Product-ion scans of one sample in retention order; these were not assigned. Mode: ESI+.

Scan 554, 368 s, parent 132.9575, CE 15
* 114.9484=999

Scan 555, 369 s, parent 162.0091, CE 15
* 102.9972=555
* 120.0993=703
* 120.9823=703
* 121.0644=740
* 122.9799=555
* 133.0155=962
* 134.0675=999

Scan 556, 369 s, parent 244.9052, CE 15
* 114.9636=400
* 134.0966=568
* 139.0873=657
* 142.9086=514
* 144.9187=707
* 157.0988=771
* 161.0960=799
* 161.9212=828
* 165.9960=542
* 168.9238=999
* 171.9054=428
* 231.1067=714

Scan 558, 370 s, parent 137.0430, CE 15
* 118.4587=809
* 118.6734=999
* 137.0459=426

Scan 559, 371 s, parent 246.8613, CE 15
* 122.8645=596
* 144.9160=460
* 149.9073=690
* 174.1063=999
* 187.9063=400
* 198.9315=538
* 206.9184=492
* 206.9782=369
* 231.1062=968
* 232.9239=507

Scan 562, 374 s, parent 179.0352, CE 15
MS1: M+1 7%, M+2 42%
* 103.9551=318
* 104.8851=34
* 114.0069=96
* 117.8345=50
* 120.9813=999
* 121.8444=34
* 121.9821=48
* 122.9419=34
* 122.9808=459
* 126.9090=57
* 136.0117=42
* 136.8580=34
* 136.9296=34
* 137.0430=149
* 137.0759=82
* 140.9931=65
* 158.8020=57
* 164.0370=117
* 164.9842=77
* 169.0010=29
* 176.8394=63

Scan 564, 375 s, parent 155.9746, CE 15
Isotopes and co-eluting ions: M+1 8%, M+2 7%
* 113.9621=319
* 114.9439=680
* 115.0563=610
* 137.0805=340
* 139.0143=999
* 139.0915=340
* 145.0635=482

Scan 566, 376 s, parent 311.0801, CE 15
* 109.9917=708
* 130.9217=375
* 135.1160=541
* 153.0545=500
* 189.0941=687
* 192.8821=331
* 195.8822=291
* 208.8849=354
* 210.0521=937
* 212.8328=541
* 217.0053=583
* 226.0193=291
* 234.8786=937
* 236.9093=520
* 255.8574=416
* 258.9019=999
* 311.0758=999

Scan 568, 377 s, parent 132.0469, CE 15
* 105.4789=606
* 118.8658=434
* 123.9555=999

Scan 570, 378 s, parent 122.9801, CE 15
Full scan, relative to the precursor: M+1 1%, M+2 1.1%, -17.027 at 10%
* 113.7899=777
* 119.0690=999

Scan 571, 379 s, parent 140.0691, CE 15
* 117.5026=999
* 117.5807=634
* 123.1312=779

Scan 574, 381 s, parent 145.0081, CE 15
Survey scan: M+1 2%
* 103.9576=444
* 112.9310=422
* 113.0441=777
* 114.8672=999
* 130.9416=377
* 132.1423=621
* 133.8891=577

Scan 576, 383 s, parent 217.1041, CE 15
* 100.9394=208
* 104.0636=458
* 118.9454=264
* 120.9511=333
* 131.9590=694
* 136.9307=204
* 140.9522=358
* 143.0728=555
* 148.0533=347
* 160.0872=999
* 165.0710=486
* 202.0816=444
* 217.1012=430

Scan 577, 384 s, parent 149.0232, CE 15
* 107.0476=777
* 131.7180=471
* 133.0133=999
* 133.1824=527
* 149.0238=638

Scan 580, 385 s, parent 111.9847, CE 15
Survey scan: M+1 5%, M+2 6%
* 108.7078=999

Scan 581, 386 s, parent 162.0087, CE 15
* 101.0176=216
* 102.9990=999
* 120.0800=306
* 122.1285=198
* 122.9826=252
* 131.0467=225
* 146.9068=135
* 147.0656=216
* 152.0463=288

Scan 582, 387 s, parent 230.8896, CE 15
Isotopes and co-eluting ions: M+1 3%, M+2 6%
* 132.9026=999
* 132.9070=322
* 146.9708=267
* 150.9150=320
* 152.9058=347
* 164.9797=280
* 182.9422=294
* 202.1394=358
* 209.2414=227
* 213.0999=520

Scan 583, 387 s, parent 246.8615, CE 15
* 132.0811=278
* 142.9583=999
* 144.9843=777
* 146.0734=516
* 155.0619=481
* 178.0360=628
* 182.9231=296
* 206.9546=296
* 208.7985=906
* 209.0837=351

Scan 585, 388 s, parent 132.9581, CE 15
* 102.0607=319
* 104.2408=361
* 110.1958=236
* 120.7082=305
* 123.8691=694
* 127.6563=291
* 129.6939=999
* 131.1845=319

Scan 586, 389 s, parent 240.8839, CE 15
* 120.8365=510
* 133.9662=999
* 138.9678=673
* 150.9151=530
* 168.0788=285
* 171.9594=469
* 174.1035=488
* 183.0931=408
* 183.9933=591
* 235.1397=918

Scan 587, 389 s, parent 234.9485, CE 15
* 132.9193=553
* 138.9268=230
* 150.0893=384
* 150.9137=999
* 158.9307=292
* 179.1062=338
* 197.9626=430

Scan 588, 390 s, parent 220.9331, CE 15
* 104.9583=717
* 106.9532=359
* 110.0707=922
* 115.0526=819
* 116.9716=640
* 133.9106=359
* 138.9656=999
* 142.9574=692
* 143.0723=692
* 147.0551=461
* 152.0647=384
* 162.9035=487
* 178.0773=487
* 178.0914=743
* 191.0745=563

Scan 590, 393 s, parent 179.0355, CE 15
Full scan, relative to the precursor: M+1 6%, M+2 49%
* 102.8714=91
* 103.9536=58
* 105.9540=129
* 120.9816=999
* 121.0889=76
* 122.9793=296
* 122.9826=105
* 134.8568=48
* 136.0218=132
* 136.9717=83
* 138.9942=53
* 140.9886=99
* 143.8370=190
* 145.8296=132
* 148.0206=101
* 149.1046=53
* 151.0837=43
* 161.0438=48
* 164.0516=43
* 166.9855=40
* 173.8014=73
* 179.0352=134

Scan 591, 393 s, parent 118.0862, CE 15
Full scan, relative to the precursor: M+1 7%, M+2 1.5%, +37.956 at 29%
* 100.0752=127
* 118.0862=999

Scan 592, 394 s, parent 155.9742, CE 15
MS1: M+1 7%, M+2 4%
* 114.9470=999
* 119.0633=421
* 132.9550=237
* 140.1092=223

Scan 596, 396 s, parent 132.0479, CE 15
* 105.0358=295
* 106.0968=999
* 113.9632=269
* 130.0814=256

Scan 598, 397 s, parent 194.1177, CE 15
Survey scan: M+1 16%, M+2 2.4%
* 106.0767=557
* 106.9533=835
* 107.0499=982
* 111.9849=311
* 114.9460=702
* 115.9517=999
* 117.0427=426
* 120.9497=328
* 127.0537=688
* 132.9553=688
* 135.0397=311
* 136.9292=311
* 137.0408=490
* 153.1400=590
* 156.9753=606
* 177.1097=390
* 178.1220=295
* 180.0479=524
* 183.1008=606

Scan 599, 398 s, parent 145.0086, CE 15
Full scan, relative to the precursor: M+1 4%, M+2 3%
* 105.9505=238
* 132.7710=999

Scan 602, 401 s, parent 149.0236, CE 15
* 121.0285=799
* 130.0264=999
* 136.0138=633

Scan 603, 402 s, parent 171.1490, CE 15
* 105.0685=270
* 114.9471=658
* 114.9504=996
* 115.9497=230
* 130.0653=283
* 132.9600=243
* 136.9287=203
* 150.9713=297
* 160.0857=999

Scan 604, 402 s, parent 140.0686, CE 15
* 139.7482=932
* 140.0925=999

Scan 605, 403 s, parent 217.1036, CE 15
* 122.9480=272
* 131.0653=500
* 133.0493=999
* 159.0581=619
* 165.0705=272
* 172.0924=227
* 191.0774=530
* 199.0512=394
* 200.0449=303
* 217.1027=242

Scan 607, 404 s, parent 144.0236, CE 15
* 103.9573=500
* 110.7853=999
* 111.9061=619
* 119.6386=452
* 131.3369=690
* 134.3268=999
* 137.8325=428

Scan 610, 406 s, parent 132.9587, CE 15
* 102.8534=363
* 105.9960=674
* 113.0212=441
* 118.9700=325
* 120.0815=999

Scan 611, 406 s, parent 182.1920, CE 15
* 101.0181=363
* 105.9554=188
* 119.0023=443
* 122.9798=999
* 123.9844=216
* 124.9412=340
* 157.0778=477
* 165.9126=568
* 182.1895=329

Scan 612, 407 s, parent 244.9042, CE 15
* 112.8981=717
* 142.0513=743
* 142.9577=768
* 160.0716=999
* 201.0718=948
* 209.9719=819
* 210.9908=612
* 228.0825=948

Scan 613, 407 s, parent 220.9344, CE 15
* 105.0708=739
* 120.9542=246
* 121.0879=622
* 122.9449=290
* 130.8967=391
* 137.0588=232
* 149.1162=304
* 150.0410=999
* 177.0414=232
* 178.9952=811
* 192.0600=217

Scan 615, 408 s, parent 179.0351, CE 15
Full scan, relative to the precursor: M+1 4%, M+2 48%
* 102.0143=57
* 105.9542=47
* 106.0566=165
* 107.0854=135
* 108.0041=94
* 120.9543=367
* 120.9817=999
* 121.0327=74
* 121.9882=98
* 122.9516=135
* 122.9805=969
* 138.0394=64
* 138.9879=94
* 145.0068=81
* 155.0836=209
* 163.9384=64
* 165.1437=111
* 177.1010=71

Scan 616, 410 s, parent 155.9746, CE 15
* 114.9463=999
* 130.0647=755

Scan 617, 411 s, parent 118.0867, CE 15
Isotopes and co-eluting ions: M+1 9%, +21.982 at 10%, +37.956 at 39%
* 104.0517=208
* 118.0869=999

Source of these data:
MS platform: Waters SYNAPT G2-S
